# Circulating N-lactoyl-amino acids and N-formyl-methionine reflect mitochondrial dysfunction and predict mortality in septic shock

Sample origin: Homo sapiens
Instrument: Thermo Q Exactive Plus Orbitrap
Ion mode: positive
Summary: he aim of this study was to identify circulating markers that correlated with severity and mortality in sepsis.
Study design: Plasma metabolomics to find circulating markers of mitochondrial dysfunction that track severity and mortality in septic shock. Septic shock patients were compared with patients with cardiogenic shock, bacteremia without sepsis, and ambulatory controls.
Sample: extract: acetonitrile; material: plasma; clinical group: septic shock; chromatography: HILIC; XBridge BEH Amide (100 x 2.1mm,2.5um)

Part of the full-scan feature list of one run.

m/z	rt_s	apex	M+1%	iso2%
96.951	255	8.0e4	-	-
428.249	256	1.5e6	-	-
279.144	256	7.9e5	-	-
251.149	256	7.0e5	-	-
173.128	256	7.0e5	-	-
177.112	256	3.6e5	-	-
78.544	256	3.5e5	-	-
328.196	256	2.2e5	-	-
384.203	256	2.0e5	-	-
234.024	256	1.8e5	-	-
75.044	256	1.7e5	-	-
97.076	256	9.5e4	-	-
273.048	257	6.8e5	-	-
176.029	257	6.6e5	-	-
114.066	257	6.0e5	-	-
80.050	257	4.9e5	-	-
340.177	257	2.9e5	-	-
217.068	257	1.6e5	-	-
406.188	257	1.5e5	-	-
105.004	257	1.4e5	-	-
420.204	257	1.1e5	-	-
137.069	258	4.2e5	-	-
225.085	258	4.0e5	-	-
187.058	258	2.7e5	-	-
195.123	258	1.7e5	-	-
268.056	258	8.1e4	-	-
133.086	259	1.5e6	-	-
199.001	259	9.9e5	-	-
384.222	259	9.4e5	-	-
289.041	259	8.2e5	-	-
283.033	259	6.6e5	-	-
147.065	259	5.9e5	-	-
297.092	259	5.9e5	-	-
271.152	259	5.8e5	-	-
245.077	259	5.6e5	-	-
284.170	259	4.2e5	-	-
131.070	259	4.1e5	-	-
151.096	259	3.4e5	-	-
274.165	259	2.1e5	-	-
209.056	259	1.8e5	-	-
